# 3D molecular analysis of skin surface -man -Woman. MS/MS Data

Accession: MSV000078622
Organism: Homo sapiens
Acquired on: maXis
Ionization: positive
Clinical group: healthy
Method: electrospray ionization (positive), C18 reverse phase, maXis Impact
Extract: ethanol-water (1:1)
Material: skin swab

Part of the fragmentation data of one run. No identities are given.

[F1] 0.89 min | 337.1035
126.089 / 25
197.101 / 40
203.942 / 26
208.003 / 26
224.091 / 18
244.999 / 22
294.969 / 24
317.202 / 21
331.015 / 24
337.102 / 100

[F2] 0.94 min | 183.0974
97.967 / 16
112.958 / 16
117.920 / 17
125.063 / 19
141.896 / 18
141.956 / 53
156.137 / 30
159.971 / 18
160.973 / 19
183.098 / 100

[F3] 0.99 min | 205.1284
117.051 / 20
123.083 / 22
146.056 / 19
158.962 / 23
161.100 / 24
178.111 / 20
187.083 / 28
188.068 / 100
189.067 / 18
205.127 / 38

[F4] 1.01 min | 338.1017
135.947 / 34
142.945 / 46
227.971 / 47
233.081 / 53
254.917 / 32
276.070 / 33
285.222 / 37
291.893 / 54
295.078 / 41
338.097 / 100

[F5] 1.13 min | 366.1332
107.083 / 80
118.980 / 100
197.006 / 84
232.808 / 82
313.762 / 78
341.260 / 67
347.083 / 69
349.007 / 73
359.258 / 84
364.316 / 84

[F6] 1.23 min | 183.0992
94.054 / 27
95.969 / 25
100.936 / 25
102.949 / 27
129.029 / 23
130.969 / 37
141.958 / 52
142.955 / 26
149.056 / 23
183.100 / 100

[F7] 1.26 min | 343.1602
105.029 / 26
105.046 / 8
163.075 / 100
183.101 / 30
195.008 / 31
207.063 / 20
299.719 / 26
304.336 / 25
313.202 / 29
341.265 / 22

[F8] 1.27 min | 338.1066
165.032 / 100
172.088 / 79
180.152 / 59
209.908 / 81
211.135 / 87
224.935 / 66
244.996 / 66
297.267 / 81
314.754 / 68
325.353 / 83

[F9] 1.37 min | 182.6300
97.970 / 53
100.933 / 49
105.035 / 59
141.956 / 50
144.059 / 22
158.163 / 46
159.966 / 100
162.914 / 49
167.114 / 59

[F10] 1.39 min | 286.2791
111.118 / 42
153.125 / 30
181.037 / 35
194.009 / 27
205.208 / 28
215.189 / 30
243.972 / 35
244.996 / 37
280.890 / 33
286.277 / 100

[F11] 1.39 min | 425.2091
162.863 / 100
265.136 / 75
281.187 / 80
291.197 / 70
302.842 / 73
331.018 / 89
353.165 / 68
355.181 / 52
384.292 / 82
407.114 / 73

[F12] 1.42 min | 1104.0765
114.102 / 28
183.103 / 100
184.106 / 23
309.756 / 28
662.023 / 29
664.807 / 37
879.280 / 29
907.759 / 45
922.015 / 17
968.549 / 17

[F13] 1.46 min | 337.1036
98.952 / 15
109.994 / 18
171.041 / 15
223.097 / 21
270.196 / 15
276.004 / 12
277.067 / 15
285.213 / 19
297.871 / 16
337.103 / 100

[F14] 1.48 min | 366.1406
152.955 / 64
183.102 / 62
243.093 / 73
267.149 / 22
323.218 / 53
329.900 / 67
339.091 / 100
359.900 / 49
364.244 / 78
366.136 / 49

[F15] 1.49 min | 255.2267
139.046 / 73
154.121 / 77
196.127 / 100
199.127 / 44
215.241 / 66
235.144 / 71
236.951 / 82
237.138 / 48
239.150 / 58
253.255 / 48

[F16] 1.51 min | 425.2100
183.097 / 26
255.101 / 39
265.100 / 29
295.187 / 19
330.236 / 23
356.190 / 26
365.152 / 29
378.825 / 47
383.180 / 30
425.216 / 100

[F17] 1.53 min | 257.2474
99.866 / 41
129.124 / 29
171.045 / 37
189.977 / 28
207.140 / 30
211.066 / 39
211.207 / 27
232.957 / 39
234.942 / 34
257.249 / 100

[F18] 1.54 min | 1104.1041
183.099 / 100
184.098 / 26
568.439 / 34
591.983 / 28
635.751 / 31
812.485 / 23
825.351 / 10
942.793 / 34
1056.096 / 33
1069.391 / 23

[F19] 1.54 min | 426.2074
183.170 / 100
185.109 / 84
295.971 / 86
313.170 / 76
332.217 / 65
339.051 / 98
357.088 / 65
367.312 / 75
384.198 / 69
391.150 / 71

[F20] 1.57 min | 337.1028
101.952 / 14
147.022 / 15
149.056 / 15
209.107 / 19
223.168 / 16
249.188 / 17
263.006 / 21
298.081 / 15
321.331 / 20
337.106 / 100

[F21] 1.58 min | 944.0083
513.391 / 62
627.882 / 78
642.837 / 100
696.994 / 80
746.077 / 64
750.956 / 94
756.431 / 90
782.495 / 56
855.814 / 72
898.476 / 92

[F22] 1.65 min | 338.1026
149.134 / 70
164.100 / 98
252.827 / 83
254.047 / 34
279.228 / 77
314.136 / 53
314.863 / 30
335.225 / 100
336.286 / 43

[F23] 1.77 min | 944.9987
141.893 / 31
362.760 / 49
370.354 / 100
604.318 / 76
834.854 / 78
850.848 / 80
922.003 / 64
928.280 / 76
945.012 / 73

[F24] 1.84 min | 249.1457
136.075 / 100
159.968 / 88
215.089 / 69
227.954 / 62

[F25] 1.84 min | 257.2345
119.084 / 58
129.088 / 52
154.901 / 49
187.173 / 100
201.185 / 67
208.897 / 41
215.162 / 78
219.915 / 55
239.125 / 53
255.050 / 67

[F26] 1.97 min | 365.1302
193.859 / 70
250.960 / 59
266.144 / 80
284.021 / 100
313.262 / 98
338.897 / 89
345.243 / 98
362.218 / 85

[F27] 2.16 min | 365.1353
133.975 / 11
205.083 / 10
230.159 / 9
250.154 / 9
268.070 / 9
299.922 / 10
319.169 / 11
346.158 / 12
363.247 / 10
365.136 / 100

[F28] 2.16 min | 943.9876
463.803 / 20
482.466 / 3
508.941 / 7
611.848 / 20
764.781 / 21
862.389 / 18
943.994 / 100

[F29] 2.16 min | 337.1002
85.054 / 32
167.836 / 26
192.145 / 32
269.787 / 18
281.007 / 24
287.287 / 5
330.874 / 33
337.101 / 100

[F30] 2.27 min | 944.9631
154.918 / 75
385.108 / 62
508.846 / 100
509.906 / 82
568.948 / 80
639.008 / 60
739.622 / 47
740.868 / 58
867.335 / 93
910.088 / 69

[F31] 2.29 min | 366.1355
229.079 / 20
281.170 / 20
290.274 / 24
339.942 / 18
361.412 / 17
366.139 / 100

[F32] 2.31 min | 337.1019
103.036 / 16
198.964 / 17
222.146 / 17
279.131 / 16
306.204 / 22
335.112 / 14
335.181 / 22
337.107 / 100

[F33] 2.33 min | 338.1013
177.093 / 54
205.137 / 46
242.749 / 41
255.028 / 48
260.862 / 61
276.726 / 42
294.730 / 54
314.094 / 47
320.037 / 54
338.103 / 100

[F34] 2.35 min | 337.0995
135.069 / 22
145.816 / 4
149.059 / 27
303.362 / 23
331.214 / 16
332.802 / 19
335.181 / 28
337.102 / 100

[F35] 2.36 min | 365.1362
105.029 / 13
122.849 / 2
155.176 / 11
211.934 / 11
213.138 / 11
217.928 / 10
233.070 / 5
272.074 / 7
365.133 / 100

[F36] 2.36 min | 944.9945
465.974 / 100
490.750 / 74
631.644 / 68
639.184 / 72
665.131 / 84
665.254 / 52
771.157 / 56
830.771 / 64
853.109 / 68
875.684 / 64

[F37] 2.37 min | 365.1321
98.019 / 69
142.981 / 73
154.985 / 71
158.078 / 75
244.790 / 58
275.955 / 98
324.862 / 56
326.385 / 64
363.215 / 62
363.359 / 100

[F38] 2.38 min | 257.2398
115.046 / 64
131.107 / 91
135.120 / 98
153.125 / 74
167.143 / 83
173.966 / 81
183.979 / 72
187.187 / 91
193.123 / 100
237.212 / 89

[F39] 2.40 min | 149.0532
109.065 / 100
115.074 / 59
121.025 / 57
132.003 / 91
147.063 / 87

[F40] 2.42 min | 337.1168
114.090 / 80
141.096 / 84
149.015 / 100
222.877 / 90
223.092 / 73
245.966 / 84
260.011 / 90
276.266 / 96
317.192 / 84
335.116 / 76

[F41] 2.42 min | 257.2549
129.092 / 100
141.164 / 89
142.943 / 98
179.989 / 100
207.177 / 98
211.202 / 86
219.205 / 86
236.914 / 89
239.106 / 98
239.162 / 95

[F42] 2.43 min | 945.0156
346.969 / 50
349.871 / 50
373.895 / 58
516.883 / 53
529.622 / 31
638.912 / 26
646.319 / 32
677.046 / 55
878.997 / 48
945.019 / 100

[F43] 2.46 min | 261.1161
131.008 / 88
188.103 / 100
244.006 / 88
259.257 / 83

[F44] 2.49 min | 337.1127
100.931 / 84
151.043 / 98
195.968 / 89
203.061 / 80
236.892 / 98
240.083 / 80
244.986 / 82
267.126 / 96
288.148 / 91
303.316 / 100

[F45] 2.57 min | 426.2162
125.049 / 53
156.010 / 22
227.122 / 55
277.919 / 70
279.211 / 55
327.148 / 27
341.224 / 78
353.424 / 36
424.468 / 36
426.217 / 100

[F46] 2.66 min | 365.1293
152.055 / 82
185.077 / 100
215.122 / 54
250.821 / 50
251.121 / 57
288.161 / 61
298.304 / 67
321.135 / 76
335.261 / 87
363.276 / 57

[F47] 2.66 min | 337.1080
120.843 / 30
163.074 / 25
206.053 / 21
223.098 / 40
276.130 / 29
277.110 / 19
295.998 / 33
315.344 / 20
335.243 / 18
337.106 / 100

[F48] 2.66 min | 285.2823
151.007 / 20
169.171 / 16
185.082 / 17
231.135 / 17
251.149 / 20
256.088 / 20
258.869 / 16
265.150 / 15
283.147 / 25
285.282 / 100

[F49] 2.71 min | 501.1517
142.095 / 62
146.094 / 67
226.930 / 60
230.981 / 60
274.060 / 71
278.018 / 58
299.154 / 54
307.002 / 72
343.135 / 57
501.158 / 100

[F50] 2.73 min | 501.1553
147.041 / 34
159.065 / 32
271.106 / 31
278.125 / 33
319.044 / 31
331.069 / 34
396.110 / 40
479.100 / 33
487.321 / 29
501.160 / 100

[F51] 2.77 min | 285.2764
107.081 / 40
152.033 / 34
171.106 / 29
177.162 / 41
209.190 / 36
229.220 / 31
233.221 / 44
247.041 / 40
266.109 / 33
283.152 / 100

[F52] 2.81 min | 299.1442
167.145 / 31
194.053 / 27
200.018 / 31
201.129 / 30
209.124 / 35
257.245 / 62
260.075 / 48
275.259 / 56
297.153 / 30
299.142 / 100

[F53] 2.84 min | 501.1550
196.008 / 12
211.075 / 13
281.137 / 20
283.153 / 16
293.931 / 14
386.120 / 13
418.221 / 16
421.381 / 20
436.501 / 14
501.161 / 100

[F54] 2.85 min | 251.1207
92.113 / 45
152.053 / 67
191.002 / 94
200.046 / 100
203.075 / 61
211.118 / 78
216.941 / 61
249.094 / 67
249.116 / 61
249.151 / 84

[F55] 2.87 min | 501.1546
80.995 / 10
114.054 / 11
116.986 / 9
286.913 / 10
291.890 / 9
308.126 / 11
344.726 / 11
479.684 / 13
499.218 / 10
501.161 / 100

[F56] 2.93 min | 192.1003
85.101 / 32
110.078 / 33
148.952 / 21
149.964 / 34
151.073 / 24
151.099 / 40
168.985 / 25
181.075 / 23
190.024 / 23
192.100 / 100

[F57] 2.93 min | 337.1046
199.129 / 18
203.052 / 22
213.106 / 18
227.083 / 18
250.084 / 25
269.136 / 21
317.255 / 21
328.120 / 20
335.286 / 20
337.105 / 100

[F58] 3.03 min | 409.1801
163.188 / 12
253.087 / 14
268.928 / 14
299.092 / 16
362.229 / 14
377.250 / 12
387.153 / 12
407.175 / 11
407.204 / 15
409.186 / 100

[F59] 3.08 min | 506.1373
163.071 / 49
244.184 / 46
261.100 / 50
263.095 / 49
265.105 / 55
279.113 / 92
281.137 / 100
343.135 / 47
347.143 / 47
506.131 / 60

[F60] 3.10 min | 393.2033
158.073 / 95
166.053 / 76
184.884 / 76
193.092 / 100
229.169 / 73
299.691 / 73
339.220 / 75
354.067 / 78
369.172 / 84
374.160 / 89
